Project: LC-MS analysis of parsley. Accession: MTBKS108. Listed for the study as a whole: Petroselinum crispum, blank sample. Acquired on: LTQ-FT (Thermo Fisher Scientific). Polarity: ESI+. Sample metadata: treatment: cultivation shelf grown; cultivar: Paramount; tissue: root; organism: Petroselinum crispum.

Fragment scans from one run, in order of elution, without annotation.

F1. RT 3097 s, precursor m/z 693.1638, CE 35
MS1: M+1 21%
mass/charge	Height
271.152	1.000
519.099	0.378
607.212	0.143
675.261	0.050

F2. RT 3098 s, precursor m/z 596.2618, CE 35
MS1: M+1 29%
mass/charge	Height
291.135	0.339
308.212	0.084
310.180	0.242
318.206	0.198
402.321	0.103
410.214	0.079
418.302	0.344
419.724	0.161
420.355	1.000
450.244	0.243
454.170	0.216
467.165	0.086
489.394	0.146
520.433	0.126
521.343	0.138
552.490	0.187
564.435	0.593
578.259	0.081

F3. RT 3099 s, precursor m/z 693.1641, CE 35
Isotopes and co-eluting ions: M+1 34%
mass/charge	Height
271.090	1.000
519.189	0.390
607.214	0.162
675.290	0.052

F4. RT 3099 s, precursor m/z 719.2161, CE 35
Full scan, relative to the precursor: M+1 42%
mass/charge	Height
271.080	1.000
272.052	0.202
433.138	0.542
434.200	0.140
557.244	0.095

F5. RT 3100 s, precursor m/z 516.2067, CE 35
mass/charge	Height
205.103	1.000
365.671	0.073
497.594	0.146
498.353	0.198
499.233	0.047
506.930	0.053

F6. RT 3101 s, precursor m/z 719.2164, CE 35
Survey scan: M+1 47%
mass/charge	Height
271.055	1.000
272.188	0.124
433.138	0.546
434.121	0.099
557.243	0.083

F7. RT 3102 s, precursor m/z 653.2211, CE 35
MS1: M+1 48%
mass/charge	Height
271.091	0.985
272.076	0.943
273.175	0.158
434.210	0.081
519.205	0.252
520.225	1.000
521.169	0.281
566.219	0.064
634.208	0.043

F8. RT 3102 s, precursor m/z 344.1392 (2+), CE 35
mass/charge	Height
325.271	0.122
326.290	0.066
335.161	1.000

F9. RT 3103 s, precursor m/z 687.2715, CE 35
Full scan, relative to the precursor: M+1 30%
mass/charge	Height
453.357	0.079
478.427	0.061
496.423	0.117
522.384	0.096
540.252	0.282
558.306	0.116
607.421	0.052
625.463	0.202
651.332	0.065
669.205	1.000

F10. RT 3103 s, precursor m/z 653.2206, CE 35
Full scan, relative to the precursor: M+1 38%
mass/charge	Height
271.057	1.000
272.097	0.850
273.055	0.125
434.169	0.070
476.073	0.042
519.343	0.316
520.207	0.854
521.268	0.207
566.164	0.076
634.276	0.040
635.309	0.070

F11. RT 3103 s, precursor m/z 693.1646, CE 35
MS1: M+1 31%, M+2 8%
mass/charge	Height
271.073	1.000
272.092	0.152
519.179	0.390
520.241	0.065
607.117	0.148
676.358	0.042

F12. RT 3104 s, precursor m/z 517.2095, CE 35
mass/charge	Height
205.135	1.000
206.147	0.873
323.261	0.130
337.721	0.297
341.328	0.866
355.238	0.223
366.435	0.095
367.260	0.122
426.427	0.098
429.188	0.078
438.434	0.162
443.282	0.110
452.954	0.135
475.070	0.099
481.310	0.303
487.245	0.172
499.201	0.977
508.333	0.097

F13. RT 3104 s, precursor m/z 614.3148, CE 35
mass/charge	Height
441.244	1.000
442.251	0.218
459.217	0.346
460.381	0.088
467.329	0.053
553.301	0.042
595.477	0.123
596.422	0.146

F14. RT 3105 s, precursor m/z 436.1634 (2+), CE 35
mass/charge	Height
234.167	0.098
260.309	0.084
308.200	0.355
353.672	0.080
362.725	1.000
371.710	0.357
375.954	0.074
376.784	0.084
397.889	0.085
398.771	0.486
414.344	0.459
417.242	0.096
418.338	0.103
427.171	0.727
427.856	0.127
564.384	0.291
565.299	0.089
742.358	0.063

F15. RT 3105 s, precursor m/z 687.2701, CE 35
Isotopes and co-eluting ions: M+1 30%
mass/charge	Height
419.204	0.044
453.218	0.046
478.378	0.050
496.476	0.125
522.263	0.077
540.349	0.253
558.233	0.172
607.437	0.098
625.366	0.301
651.287	0.070
669.160	1.000

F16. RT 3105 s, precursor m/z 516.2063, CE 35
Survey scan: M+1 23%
mass/charge	Height
205.127	0.648
206.173	0.545
335.389	0.077
337.093	0.212
341.283	0.331
366.234	0.121
379.113	0.082
395.011	0.088
396.367	0.091
443.537	0.144
445.545	0.096
452.535	0.120
455.381	0.084
475.286	0.095
481.279	0.142
487.383	0.172
498.451	0.311
499.224	1.000

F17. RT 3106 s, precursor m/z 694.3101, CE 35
mass/charge	Height
271.085	1.000
272.072	0.902
351.221	0.139
360.225	0.249
369.337	0.072
371.390	0.123
403.322	0.088
443.317	0.063
498.329	0.083
516.426	0.208
519.225	0.195
520.300	0.386
548.384	0.075
565.517	0.102
608.160	0.260
650.437	0.098
676.368	0.324
677.511	0.181

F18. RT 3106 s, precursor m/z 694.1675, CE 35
mass/charge	Height
271.070	1.000
272.151	0.149
360.242	0.045
516.258	0.050
519.171	0.375
520.326	0.097
607.180	0.154
649.256	0.041
676.399	0.085

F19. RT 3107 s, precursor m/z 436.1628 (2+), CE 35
mass/charge	Height
234.173	0.078
260.242	0.111
307.117	0.066
308.122	0.316
349.783	0.096
353.594	0.084
362.802	0.960
371.730	0.309
375.828	0.083
376.833	0.096
398.566	0.551
414.202	0.396
414.848	0.068
417.382	0.087
418.290	0.110
427.395	1.000
546.353	0.066
564.319	0.315

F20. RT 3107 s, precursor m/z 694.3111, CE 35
mass/charge	Height
271.069	1.000
272.149	0.697
333.284	0.094
351.354	0.130
360.118	0.215
371.416	0.115
443.235	0.086
516.409	0.240
519.225	0.238
520.184	0.386
532.449	0.090
548.194	0.152
565.388	0.139
607.158	0.082
608.162	0.155
650.413	0.138
676.337	0.295
677.449	0.163

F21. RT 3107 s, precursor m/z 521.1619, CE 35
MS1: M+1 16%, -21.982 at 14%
mass/charge	Height
272.175	0.059
317.105	1.000
502.535	0.049
503.289	0.196

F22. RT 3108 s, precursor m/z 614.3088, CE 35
mass/charge	Height
420.255	0.065
441.242	1.000
442.299	0.216
459.139	0.376
460.342	0.068
467.282	0.092
563.454	0.128
564.626	0.055
570.646	0.041
582.356	0.040
595.359	0.285
596.360	0.205

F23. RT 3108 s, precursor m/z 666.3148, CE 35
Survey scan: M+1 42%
mass/charge	Height
359.341	0.207
519.364	1.000
537.297	0.248
591.514	0.182
648.382	0.125

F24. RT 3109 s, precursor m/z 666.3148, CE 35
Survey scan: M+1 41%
mass/charge	Height
359.316	0.176
519.365	1.000
537.375	0.208
591.432	0.183
648.538	0.147

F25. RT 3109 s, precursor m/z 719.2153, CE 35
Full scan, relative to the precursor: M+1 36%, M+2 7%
mass/charge	Height
271.109	1.000
272.091	0.326
433.117	0.366
434.155	0.226
559.320	0.094

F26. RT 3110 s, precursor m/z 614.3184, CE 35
mass/charge	Height
422.157	0.049
437.277	0.051
441.320	1.000
442.313	0.181
459.232	0.411
460.250	0.121
467.280	0.077
484.349	0.049
485.360	0.067
511.905	0.042
563.509	0.109
564.462	0.152
569.363	0.076
578.617	0.056
595.369	0.378
596.463	0.342

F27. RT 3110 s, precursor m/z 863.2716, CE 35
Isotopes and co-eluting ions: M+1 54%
mass/charge	Height
542.208	0.145
554.443	0.108
613.944	0.103
659.333	0.219
701.015	0.161
715.194	0.143
719.418	0.147
720.777	0.112
733.721	0.311
764.757	0.106
782.014	0.207
788.326	0.438
799.402	0.158
801.430	0.120
819.725	0.206
827.625	0.183
844.409	1.000
845.437	0.405

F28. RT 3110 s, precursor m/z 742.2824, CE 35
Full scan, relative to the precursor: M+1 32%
mass/charge	Height
577.438	0.045
579.482	0.041
595.390	0.245
612.953	0.041
649.394	0.044
706.418	0.217
724.273	1.000

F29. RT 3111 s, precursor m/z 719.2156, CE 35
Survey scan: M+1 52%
mass/charge	Height
271.100	1.000
272.189	0.104
433.120	0.538
434.174	0.077
559.353	0.089

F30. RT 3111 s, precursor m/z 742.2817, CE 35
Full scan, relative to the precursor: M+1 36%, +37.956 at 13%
mass/charge	Height
577.459	0.092
579.425	0.061
595.253	0.261
613.386	0.041
706.390	0.213
724.324	1.000
